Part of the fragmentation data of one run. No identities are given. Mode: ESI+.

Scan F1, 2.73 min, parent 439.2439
146.1629, 129 | 147.0146, 89 | 147.0452, 999 | 148.0510, 87 | 155.1211, 97 | 201.0578, 304 | 202.0576, 116 | 204.1040, 733 | 256.0586, 161 | 275.1485, 85 | 275.1778, 245 | 291.0680, 131 | 292.2047, 854 | 304.1014, 93 | 323.0958, 165 | 421.2072, 93 | 422.1531, 85 | 439.2465, 403

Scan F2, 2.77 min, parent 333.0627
99.1172, 95 | 118.0827, 139 | 121.0638, 81 | 126.0379, 72 | 144.0817, 87 | 149.0262, 92 | 149.0603, 999 | 150.0620, 214 | 151.0975, 69 | 156.0753, 98 | 174.1170, 84 | 177.0538, 75 | 183.0962, 90 | 206.0567, 72 | 209.0600, 72 | 306.9870, 81 | 311.9973, 84 | 320.0430, 75

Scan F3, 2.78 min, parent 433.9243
85.0328, 47 | 110.0696, 58 | 119.0491, 65 | 147.0446, 999 | 149.0748, 45 | 183.1483, 62 | 204.1042, 531 | 214.1652, 47 | 218.1083, 94 | 221.1278, 114 | 230.1099, 50 | 248.1044, 52 | 274.1914, 77 | 275.1769, 83 | 292.2048, 322 | 321.1866, 81 | 360.4062, 47 | 401.8654, 58

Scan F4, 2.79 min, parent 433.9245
86.0945, 43 | 119.0509, 204 | 147.0126, 62 | 147.0438, 999 | 155.1181, 63 | 183.1495, 47 | 204.1025, 599 | 221.1357, 47 | 275.1788, 133 | 292.2040, 540 | 361.1535, 42 | 367.1646, 80 | 382.0271, 50 | 421.1873, 45 | 421.2203, 42

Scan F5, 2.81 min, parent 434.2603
86.0967, 72 | 110.0730, 68 | 142.0777, 46 | 147.0445, 999 | 183.1518, 56 | 203.1162, 57 | 204.1018, 612 | 221.1262, 120 | 274.1854, 41 | 275.1780, 108 | 292.2049, 612 | 377.7296, 44 | 397.2505, 54 | 434.2631, 51

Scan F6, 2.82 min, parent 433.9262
86.0977, 268 | 98.0596, 120 | 110.0706, 124 | 119.0478, 134 | 137.0660, 209 | 147.0453, 999 | 156.0767, 302 | 169.1335, 179 | 172.0954, 120 | 183.1490, 251 | 204.1012, 542 | 274.1908, 220 | 275.1725, 295 | 292.2048, 426 | 310.9534, 124 | 352.2136, 161 | 381.0381, 168 | 396.2371, 189

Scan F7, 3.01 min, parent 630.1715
153.0184, 285 | 177.0553, 100 | 177.9925, 86 | 303.0869, 999 | 304.0903, 182 | 325.0808, 105 | 331.0980, 233 | 344.0255, 117 | 359.0432, 89 | 377.0572, 117 | 390.0837, 86 | 413.1310, 79 | 449.1415, 79 | 449.8899, 77 | 476.1166, 301 | 477.1289, 89 | 557.0043, 75 | 630.1696, 313

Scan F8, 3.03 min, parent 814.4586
145.0511, 50 | 145.0940, 60 | 177.0543, 57 | 255.2097, 134 | 281.0717, 49 | 419.0126, 49 | 430.3517, 54 | 545.3514, 60 | 574.3770, 173 | 575.3813, 66 | 592.3881, 128 | 593.3851, 62 | 652.4012, 61 | 655.7891, 54 | 754.4409, 230 | 755.4394, 120 | 796.4544, 50 | 814.4610, 999

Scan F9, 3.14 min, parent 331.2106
87.0438, 34 | 98.0810, 38 | 149.0608, 383 | 150.0620, 35 | 150.0957, 44 | 181.0410, 27 | 225.1347, 31 | 230.0676, 29 | 239.9557, 29 | 249.9347, 30 | 255.2078, 31 | 261.9819, 35 | 272.8911, 30 | 294.9059, 44 | 296.0475, 38 | 303.0447, 27 | 329.1960, 148 | 331.2125, 999

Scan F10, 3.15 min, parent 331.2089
97.9906, 20 | 105.0329, 17 | 109.1016, 23 | 124.0817, 25 | 146.0299, 24 | 149.0604, 239 | 163.0403, 42 | 175.1054, 19 | 215.0841, 22 | 222.0124, 23 | 225.1293, 19 | 274.1583, 19 | 275.0514, 17 | 292.1943, 21 | 308.9022, 28 | 329.1921, 148 | 329.2310, 17 | 331.2086, 999

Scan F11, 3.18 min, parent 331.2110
77.9536, 26 | 85.8756, 20 | 95.0867, 21 | 99.0774, 20 | 110.0659, 32 | 149.0584, 174 | 150.0629, 22 | 206.1468, 17 | 208.0044, 22 | 218.0429, 20 | 235.0383, 19 | 246.9625, 21 | 246.9926, 21 | 271.0573, 22 | 281.0275, 24 | 286.0045, 20 | 329.1929, 68 | 331.2102, 999

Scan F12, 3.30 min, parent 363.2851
93.0698, 145 | 119.0811, 182 | 131.0894, 145 | 174.1445, 145 | 190.1349, 123 | 206.2120, 132 | 209.1262, 154 | 244.1385, 127 | 245.1669, 123 | 273.1951, 154 | 290.1747, 145 | 290.7479, 136 | 317.1930, 123 | 341.0909, 118 | 345.2479, 218 | 356.8000, 132 | 357.1465, 159 | 363.2857, 999

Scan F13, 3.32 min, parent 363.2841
119.0841, 192 | 119.9454, 143 | 135.0530, 125 | 138.1145, 125 | 152.1056, 134 | 217.0884, 165 | 218.0434, 120 | 255.9839, 165 | 270.0740, 134 | 274.1730, 228 | 291.2088, 366 | 305.1364, 129 | 314.1419, 147 | 316.9402, 147 | 329.1113, 174 | 340.3035, 129 | 344.2722, 210 | 363.2882, 999

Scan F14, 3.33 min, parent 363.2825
125.0969, 148 | 130.0821, 93 | 148.1225, 93 | 155.0387, 134 | 161.1349, 144 | 172.0597, 100 | 173.0965, 93 | 218.1415, 155 | 243.9949, 106 | 273.1412, 100 | 273.1963, 333 | 287.1891, 100 | 334.2817, 113 | 344.2779, 131 | 345.2755, 124 | 353.0057, 96 | 353.7471, 100 | 363.2840, 999

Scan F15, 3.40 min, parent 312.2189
85.0276, 346 | 149.0599, 841 | 149.1350, 175 | 163.0395, 99 | 176.0803, 86 | 185.0412, 92 | 187.0092, 86 | 214.0423, 110 | 238.0888, 96 | 254.1509, 99 | 262.1061, 150 | 270.0736, 103 | 283.0238, 103 | 289.0014, 96 | 289.1439, 96 | 293.0425, 106 | 310.1971, 96 | 312.2202, 999

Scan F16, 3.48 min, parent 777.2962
257.0812, 42 | 463.1195, 110 | 463.1873, 999 | 464.1928, 453 | 465.1888, 44

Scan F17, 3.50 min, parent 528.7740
124.0908, 57 | 133.0484, 62 | 133.0805, 55 | 145.0294, 78 | 165.0536, 54 | 177.0607, 91 | 193.0042, 50 | 233.0847, 70 | 237.1117, 52 | 295.1090, 71 | 397.1196, 59 | 416.3538, 96 | 417.3638, 55 | 457.2083, 57 | 457.7042, 54 | 509.7094, 55 | 525.5507, 62 | 528.7714, 999

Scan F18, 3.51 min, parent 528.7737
86.0953, 28 | 107.0828, 32 | 112.0487, 34 | 115.0748, 26 | 163.1391, 31 | 287.0480, 33 | 325.1175, 51 | 357.9356, 28 | 374.2076, 37 | 412.0806, 34 | 416.3538, 69 | 417.3541, 53 | 448.7510, 38 | 460.5041, 28 | 484.3915, 39 | 519.7877, 56 | 520.7601, 48 | 528.7714, 999

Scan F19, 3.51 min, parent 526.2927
85.0298, 965 | 86.0921, 542 | 91.0373, 999 | 145.0501, 813 | 157.0129, 491 | 163.1433, 508 | 173.1308, 677 | 198.0212, 508 | 218.8820, 559 | 263.1357, 830 | 275.0303, 593 | 297.9626, 694 | 303.1692, 542 | 398.9204, 677 | 413.1974, 711 | 416.3555, 525 | 494.9697, 542 | 517.6254, 542

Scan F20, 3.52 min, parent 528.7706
95.0873, 88 | 114.0562, 100 | 145.0585, 111 | 154.1277, 85 | 185.0339, 85 | 193.0454, 108 | 255.2178, 137 | 309.0300, 83 | 341.2760, 120 | 350.3243, 83 | 416.3568, 265 | 417.3541, 114 | 429.9956, 117 | 476.4189, 111 | 490.9751, 91 | 517.2968, 85 | 519.7534, 117 | 528.7697, 999

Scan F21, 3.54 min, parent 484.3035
86.1022, 81 | 110.0777, 75 | 129.0682, 68 | 140.0659, 113 | 176.1087, 91 | 177.0585, 75 | 224.1457, 101 | 275.2168, 81 | 284.8734, 73 | 292.2374, 70 | 311.1635, 75 | 351.0915, 70 | 367.0538, 96 | 394.6730, 70 | 449.2716, 81 | 450.6530, 75 | 466.2864, 78 | 484.3048, 999

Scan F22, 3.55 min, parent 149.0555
98.9750, 777 | 105.0317, 999 | 105.9633, 472 | 106.0625, 694 | 138.0432, 500 | 140.9515, 722

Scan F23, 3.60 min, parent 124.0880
99.9487, 72 | 124.0860, 999

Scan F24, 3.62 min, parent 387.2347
125.0773, 143 | 147.1132, 121 | 197.1344, 138 | 232.8901, 138 | 243.0546, 147 | 243.1436, 195 | 272.1857, 125 | 275.1758, 121 | 283.0421, 147 | 301.0157, 125 | 318.2287, 130 | 335.2326, 134 | 336.2406, 208 | 353.2478, 999 | 354.2531, 428 | 371.2552, 934 | 372.2581, 160 | 387.2330, 796

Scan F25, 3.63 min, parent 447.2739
103.0466, 80 | 151.0342, 87 | 160.9999, 80 | 169.0873, 99 | 184.0431, 90 | 184.1428, 77 | 205.0313, 74 | 329.0985, 84 | 331.0003, 84 | 353.0399, 111 | 355.1066, 102 | 373.2051, 84 | 402.8603, 77 | 419.1903, 99 | 444.3295, 142 | 445.1740, 90 | 445.2344, 136 | 447.2689, 999

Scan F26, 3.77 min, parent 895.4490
199.1559, 126 | 205.1270, 78 | 227.1378, 69 | 314.1724, 93 | 355.2637, 999 | 366.1335, 71 | 373.2762, 609 | 374.2759, 235 | 391.2744, 314 | 455.8472, 86 | 570.3588, 78 | 571.3455, 483 | 572.3539, 295 | 689.1067, 78 | 707.1804, 78 | 715.1390, 76 | 733.4089, 133 | 741.6586, 71

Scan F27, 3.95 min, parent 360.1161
165.0136, 129 | 213.1375, 160 | 225.0626, 118 | 255.0582, 247 | 297.0884, 124 | 298.0830, 299 | 299.0851, 299 | 300.9946, 175 | 301.0704, 278 | 302.0763, 149 | 314.0392, 216 | 315.0879, 252 | 325.0600, 216 | 329.0643, 999 | 330.0740, 221 | 341.7167, 201 | 343.0340, 134 | 360.1206, 958

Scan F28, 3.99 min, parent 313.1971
97.0638, 61 | 105.0346, 136 | 109.0676, 70 | 138.9798, 81 | 149.0620, 999 | 150.0666, 81 | 172.0962, 64 | 200.9473, 113 | 206.0294, 81 | 219.1420, 81 | 224.9392, 67 | 239.0351, 119 | 260.0088, 72 | 279.0915, 72 | 282.9485, 84 | 292.0480, 96 | 293.2174, 64 | 313.2007, 750

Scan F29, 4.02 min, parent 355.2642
86.0970, 99 | 97.1010, 106 | 105.0707, 99 | 117.0713, 119 | 131.0839, 175 | 147.1221, 241 | 154.9333, 106 | 187.1486, 119 | 213.1584, 165 | 218.0398, 146 | 227.1819, 109 | 245.1515, 199 | 273.1818, 235 | 299.8746, 126 | 313.0185, 149 | 326.0355, 106 | 338.2722, 126 | 355.2628, 999

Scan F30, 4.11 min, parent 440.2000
84.0780, 87 | 115.0768, 93 | 117.0331, 87 | 134.0393, 106 | 143.0010, 93 | 147.0464, 87 | 177.0542, 999 | 178.1019, 87 | 186.0636, 109 | 239.1497, 96 | 260.9442, 106 | 307.1036, 125 | 308.0673, 109 | 323.0909, 122 | 325.1103, 228 | 351.0783, 141 | 420.1660, 90 | 421.0207, 93

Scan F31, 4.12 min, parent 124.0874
123.0527, 53 | 123.0917, 120 | 124.0379, 116 | 124.0855, 999

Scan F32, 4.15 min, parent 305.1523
79.0550, 99 | 105.0299, 70 | 105.0691, 72 | 106.0613, 70 | 109.0637, 83 | 133.1006, 123 | 159.0004, 261 | 177.0085, 270 | 210.0821, 85 | 215.1247, 138 | 224.1222, 75 | 243.1430, 79 | 245.1344, 318 | 252.0927, 75 | 269.1146, 103 | 283.9111, 75 | 296.1515, 239 | 305.1519, 999

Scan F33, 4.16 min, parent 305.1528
98.9749, 97 | 107.0076, 77 | 119.0893, 137 | 131.0824, 73 | 158.9995, 255 | 159.1189, 87 | 160.1210, 87 | 177.0104, 242 | 189.0081, 73 | 190.0762, 83 | 203.0615, 104 | 224.1251, 168 | 233.1229, 79 | 251.0957, 81 | 257.1072, 87 | 287.1395, 116 | 296.1446, 329 | 305.1514, 999

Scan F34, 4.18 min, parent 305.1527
107.0845, 119 | 145.1030, 103 | 147.1128, 171 | 159.1184, 111 | 162.0591, 90 | 177.0052, 122 | 177.0804, 87 | 183.0860, 95 | 205.0391, 106 | 224.1268, 171 | 233.0973, 103 | 236.1242, 258 | 241.1083, 103 | 245.1307, 144 | 269.1064, 95 | 287.2100, 90 | 288.1434, 136 | 305.1506, 999

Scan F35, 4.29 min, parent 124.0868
81.0700, 66 | 124.0875, 999

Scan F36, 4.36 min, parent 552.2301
163.1522, 192 | 215.1756, 175 | 234.0590, 94 | 330.9979, 98 | 339.1930, 161 | 345.1838, 131 | 395.2244, 145 | 396.2491, 131 | 413.2395, 528 | 414.2427, 124 | 421.4639, 98 | 461.1604, 135 | 485.9762, 114 | 493.1940, 202 | 511.2103, 390 | 513.2062, 124 | 529.2153, 999 | 530.2158, 303

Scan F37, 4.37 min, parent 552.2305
175.0828, 120 | 205.8676, 130 | 337.1748, 123 | 363.1372, 117 | 395.2293, 409 | 396.2319, 208 | 413.2373, 337 | 414.2364, 126 | 432.2594, 172 | 493.1865, 217 | 511.2040, 467 | 513.2102, 117 | 529.1602, 143 | 529.2186, 999 | 530.2260, 156 | 531.1994, 120 | 532.5010, 110 | 547.2534, 136

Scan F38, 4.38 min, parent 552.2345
133.9658, 129 | 163.1466, 142 | 228.9981, 152 | 360.8210, 152 | 395.2281, 173 | 396.2327, 163 | 408.9867, 125 | 413.2368, 793 | 431.2432, 318 | 432.2574, 193 | 493.1884, 193 | 511.2154, 291 | 512.2041, 288 | 529.2171, 999 | 530.1456, 146 | 530.2090, 295 | 531.1270, 156 | 531.2220, 132

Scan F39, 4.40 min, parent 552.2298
98.0586, 99 | 102.0183, 102 | 154.9320, 142 | 225.1126, 122 | 234.0871, 97 | 321.1773, 102 | 324.8911, 99 | 325.1389, 99 | 363.0775, 94 | 395.2232, 329 | 413.2370, 511 | 431.2410, 122 | 449.2560, 128 | 493.1925, 329 | 511.2023, 290 | 529.2151, 999 | 530.2156, 315 | 552.2271, 102

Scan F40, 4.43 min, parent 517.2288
132.0886, 95 | 142.9384, 999 | 147.0570, 98 | 188.0725, 89 | 217.0105, 101 | 228.0895, 111 | 267.8932, 101 | 321.3713, 95 | 357.2771, 200 | 383.7015, 155 | 402.1232, 86 | 409.9663, 95 | 431.2528, 152 | 431.4688, 89 | 461.3270, 92 | 464.5358, 95 | 504.4617, 105 | 515.3072, 117

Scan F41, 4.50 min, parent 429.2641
97.0637, 80 | 118.9186, 74 | 158.9847, 83 | 161.1248, 61 | 194.9806, 91 | 210.9970, 69 | 216.1442, 83 | 232.9849, 99 | 246.9952, 77 | 248.1012, 66 | 292.0494, 63 | 299.1441, 63 | 335.0536, 96 | 356.2650, 61 | 374.2742, 83 | 407.9908, 63 | 413.6865, 66 | 429.2685, 999

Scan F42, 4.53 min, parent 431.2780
86.0972, 14 | 161.1386, 10 | 249.0722, 10 | 259.1514, 10 | 285.1358, 10 | 287.8438, 9 | 307.1426, 15 | 355.2636, 37 | 356.2657, 33 | 358.2859, 17 | 379.2035, 14 | 381.1891, 10 | 411.2300, 15 | 412.2184, 11 | 429.2277, 16 | 429.2595, 32 | 429.7591, 12 | 431.2794, 999

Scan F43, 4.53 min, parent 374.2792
145.1014, 56 | 157.1019, 44 | 159.1175, 61 | 199.1488, 49 | 213.1645, 62 | 227.1798, 43 | 239.1826, 115 | 245.1559, 75 | 254.2043, 73 | 273.1849, 44 | 337.2573, 54 | 355.2650, 999 | 356.2683, 300 | 374.2794, 110

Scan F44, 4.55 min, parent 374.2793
145.1028, 50 | 159.1176, 49 | 185.1343, 43 | 199.1503, 68 | 213.1649, 73 | 227.1810, 46 | 239.1814, 102 | 245.1549, 81 | 254.2044, 60 | 337.2539, 57 | 355.2650, 999 | 356.2680, 306 | 357.2732, 43 | 374.2780, 76

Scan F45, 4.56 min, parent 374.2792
145.1016, 57 | 147.1173, 42 | 159.1189, 63 | 185.1343, 47 | 199.1490, 53 | 213.1660, 79 | 227.1814, 48 | 239.1821, 128 | 245.1570, 72 | 254.2035, 55 | 255.2095, 44 | 273.1859, 47 | 337.2544, 57 | 355.2651, 999 | 356.2688, 319 | 357.2746, 48 | 374.2786, 78

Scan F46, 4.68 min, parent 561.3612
135.1185, 90 | 164.9227, 86 | 198.0023, 131 | 209.0259, 124 | 267.7001, 114 | 283.2433, 183 | 304.1805, 103 | 321.0670, 145 | 354.2124, 107 | 367.3508, 124 | 368.9281, 100 | 377.7997, 93 | 481.0939, 121 | 495.2744, 114 | 518.5283, 100 | 521.0402, 114 | 528.5093, 100 | 561.3630, 999

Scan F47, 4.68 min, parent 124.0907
88.8849, 856 | 113.9632, 999

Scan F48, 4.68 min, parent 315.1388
97.1022, 67 | 122.9929, 64 | 125.0703, 61 | 149.0601, 999 | 150.0596, 87 | 159.0039, 75 | 164.1067, 70 | 168.0361, 61 | 181.1095, 67 | 197.0737, 81 | 210.1580, 84 | 240.0446, 102 | 254.0747, 75 | 255.0010, 84 | 272.0463, 70 | 301.1557, 64 | 303.1660, 154 | 313.1990, 177

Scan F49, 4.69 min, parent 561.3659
81.0699, 93 | 128.0692, 93 | 162.9197, 62 | 172.1326, 70 | 185.1256, 62 | 203.2245, 62 | 229.1225, 78 | 241.1864, 85 | 297.0027, 83 | 377.8840, 78 | 387.2395, 93 | 429.7805, 88 | 441.7956, 83 | 495.0645, 65 | 509.9942, 67 | 511.2786, 83 | 520.9633, 67 | 561.3628, 999

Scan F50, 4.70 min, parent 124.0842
114.9704, 25 | 124.0876, 999

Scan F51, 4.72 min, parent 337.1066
335.2179, 9 | 337.1071, 999

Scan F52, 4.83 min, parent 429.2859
74.9726, 64 | 177.0177, 52 | 198.9890, 73 | 216.9595, 56 | 228.9247, 73 | 229.1511, 52 | 237.1438, 60 | 240.0232, 60 | 273.9142, 56 | 293.1891, 52 | 315.0452, 71 | 324.1507, 135 | 343.1431, 64 | 352.6549, 64 | 353.2009, 73 | 378.0641, 60 | 387.2160, 105 | 429.2841, 999

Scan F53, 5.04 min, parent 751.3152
157.0267, 43 | 219.9641, 43 | 389.1214, 57 | 437.1494, 139 | 437.1968, 999 | 438.2011, 276 | 439.2004, 85 | 540.8452, 46 | 579.9708, 46 | 605.0904, 43 | 621.0225, 42 | 749.4257, 42

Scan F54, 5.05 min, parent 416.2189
119.0861, 999 | 120.0888, 167 | 135.0814, 151

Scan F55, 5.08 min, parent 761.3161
136.0104, 66 | 164.0442, 66 | 195.0245, 60 | 212.1072, 57 | 297.1235, 57 | 299.1405, 999 | 300.1427, 130 | 301.0748, 100 | 301.1490, 107 | 475.1313, 75 | 475.1771, 496 | 476.1811, 232 | 495.0545, 72 | 585.2746, 94 | 633.0566, 62 | 677.0491, 81 | 702.4354, 79 | 761.3152, 60

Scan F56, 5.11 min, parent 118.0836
74.9348, 27 | 105.0745, 45 | 114.0286, 35 | 116.0098, 30 | 118.0868, 999

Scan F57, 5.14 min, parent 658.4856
87.0954, 81 | 117.0918, 999 | 135.1081, 116 | 172.9432, 92 | 175.1365, 590 | 176.1385, 128 | 196.0946, 83 | 233.1780, 176 | 234.1726, 119 | 252.1289, 81 | 287.0663, 72 | 291.2263, 98 | 349.2591, 119 | 468.5319, 81 | 507.2738, 92 | 602.0320, 83 | 603.0847, 83 | 658.4835, 146

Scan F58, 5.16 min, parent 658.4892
117.0917, 703 | 118.0753, 87 | 135.1038, 81 | 142.9500, 70 | 175.1327, 999 | 176.1367, 183 | 197.0301, 73 | 233.1484, 99 | 233.1747, 320 | 236.0260, 70 | 247.0136, 75 | 291.2238, 107 | 292.2227, 90 | 323.0987, 73 | 337.8971, 96 | 349.2616, 180 | 373.0830, 73 | 465.3665, 87

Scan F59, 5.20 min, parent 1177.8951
357.2821, 999 | 358.2852, 296 | 375.2929, 109 | 785.6000, 325 | 786.6037, 173

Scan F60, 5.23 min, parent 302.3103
97.0105, 64 | 148.0948, 70 | 185.1150, 87 | 187.0582, 93 | 193.1177, 70 | 211.2127, 75 | 216.1284, 70 | 218.0519, 61 | 231.0706, 81 | 245.8702, 78 | 267.1114, 64 | 269.9400, 70 | 272.7957, 110 | 284.2977, 148 | 287.2092, 84 | 288.9432, 90 | 293.9885, 67 | 302.3096, 999

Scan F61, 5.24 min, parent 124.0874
122.9533, 30 | 123.0423, 72 | 123.0578, 73 | 123.1009, 85 | 124.0470, 55 | 124.0886, 999

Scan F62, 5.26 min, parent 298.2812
81.0704, 103 | 95.0878, 133 | 105.0346, 74 | 129.1048, 89 | 152.1440, 92 | 166.1402, 80 | 168.0738, 103 | 180.0767, 106 | 183.1422, 77 | 250.2571, 83 | 261.9401, 74 | 262.2513, 139 | 263.2721, 83 | 276.1543, 95 | 279.2335, 83 | 280.2647, 999 | 281.1399, 86 | 281.2700, 251

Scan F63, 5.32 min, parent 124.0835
83.0599, 999 | 84.9595, 264 | 99.9493, 347 | 107.0625, 236 | 113.9607, 305

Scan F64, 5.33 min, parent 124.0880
109.0309, 90 | 109.9499, 85 | 124.0892, 999

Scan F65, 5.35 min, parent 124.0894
81.0620, 59 | 82.0611, 74 | 120.9787, 44 | 124.0868, 999

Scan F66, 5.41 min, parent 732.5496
117.0898, 350 | 126.0591, 135 | 154.0223, 110 | 175.1329, 190 | 177.1385, 131 | 186.0817, 160 | 265.1435, 110 | 291.2260, 177 | 302.1738, 114 | 313.2767, 118 | 337.0786, 118 | 349.2701, 160 | 368.3341, 131 | 417.0914, 114 | 503.3829, 122 | 568.0141, 148 | 657.9671, 118 | 732.5588, 999

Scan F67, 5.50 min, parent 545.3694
129.0935, 63 | 152.0739, 63 | 191.0452, 70 | 201.0140, 73 | 238.9602, 68 | 278.0204, 63 | 285.9529, 75 | 422.2146, 205 | 423.2460, 75 | 442.7718, 70 | 449.0142, 63 | 475.4950, 70 | 494.0075, 60 | 503.3251, 100 | 504.3249, 68 | 513.0388, 60 | 517.0131, 70 | 545.3691, 999

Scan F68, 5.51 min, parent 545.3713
216.1264, 83 | 241.0430, 96 | 264.2648, 106 | 280.0279, 74 | 337.1127, 106 | 355.1914, 74 | 376.0048, 93 | 403.9980, 90 | 435.8745, 80 | 451.7147, 122 | 480.8653, 64 | 482.8828, 67 | 483.9661, 86 | 502.9504, 90 | 503.3199, 67 | 522.8497, 67 | 538.4086, 64 | 545.3640, 999

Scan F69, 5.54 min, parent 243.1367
117.0061, 103 | 125.0263, 54 | 151.1185, 87 | 158.9658, 52 | 172.9549, 57 | 177.0239, 122 | 178.9683, 46 | 192.1929, 106 | 201.0672, 60 | 211.1304, 63 | 214.0556, 44 | 219.0187, 57 | 230.0121, 68 | 243.1392, 999

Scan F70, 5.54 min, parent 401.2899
133.0553, 51 | 134.1181, 59 | 138.0645, 64 | 155.0423, 55 | 160.0039, 57 | 185.1340, 57 | 261.0294, 47 | 273.1654, 49 | 281.0887, 43 | 311.2956, 43 | 329.9441, 43 | 332.1644, 40 | 357.2404, 66 | 357.9964, 42 | 358.8599, 40 | 399.2128, 49 | 399.3159, 166 | 401.2909, 999

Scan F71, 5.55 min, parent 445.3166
123.0820, 60 | 209.1209, 95 | 210.1879, 58 | 221.1243, 87 | 244.1415, 95 | 280.2683, 63 | 284.2181, 84 | 300.9364, 71 | 320.1197, 63 | 321.9810, 63 | 366.8423, 84 | 380.3175, 63 | 383.1774, 100 | 388.2586, 79 | 426.8978, 79 | 428.3374, 126 | 443.3306, 103 | 445.3158, 999

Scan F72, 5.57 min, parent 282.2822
86.0541, 92 | 129.0955, 68 | 135.0823, 63 | 169.0856, 63 | 179.1152, 61 | 179.1466, 58 | 179.1826, 83 | 197.9754, 80 | 211.2020, 58 | 214.0399, 95 | 231.9411, 117 | 234.9705, 70 | 253.2733, 68 | 263.0414, 78 | 263.1481, 68 | 276.3456, 80 | 279.0644, 63 | 282.2840, 999

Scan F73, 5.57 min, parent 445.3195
80.9497, 116 | 98.9857, 80 | 269.0832, 71 | 282.2940, 101 | 284.9088, 83 | 319.1407, 95 | 334.0207, 80 | 338.3260, 80 | 338.8873, 101 | 357.1751, 86 | 358.8624, 71 | 359.2452, 89 | 380.3244, 104 | 390.0595, 71 | 421.8349, 74 | 443.3274, 119 | 443.7482, 95 | 445.3184, 999

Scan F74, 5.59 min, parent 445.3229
85.1009, 83 | 101.0229, 71 | 109.1026, 80 | 159.1231, 98 | 187.1205, 103 | 227.1581, 74 | 231.0986, 74 | 268.0319, 77 | 313.1786, 71 | 348.3109, 74 | 363.2192, 95 | 369.1930, 86 | 409.4519, 74 | 419.1812, 142 | 421.2615, 118 | 440.2486, 80 | 443.3277, 106 | 445.3171, 999

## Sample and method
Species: Homo sapiens
Mass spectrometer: impact
Preparation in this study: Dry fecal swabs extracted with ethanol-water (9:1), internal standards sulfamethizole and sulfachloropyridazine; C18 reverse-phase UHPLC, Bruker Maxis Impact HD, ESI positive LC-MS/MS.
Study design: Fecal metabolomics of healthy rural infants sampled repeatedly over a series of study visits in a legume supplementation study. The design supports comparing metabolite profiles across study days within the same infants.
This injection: material: feces; clinical group: healthy; time: day 12; method: C18 reverse phase, ESI positive, Maxis Impact HD; extract: ethanol-water (9:1)
Dataset: Malawi Legume Study
Accession: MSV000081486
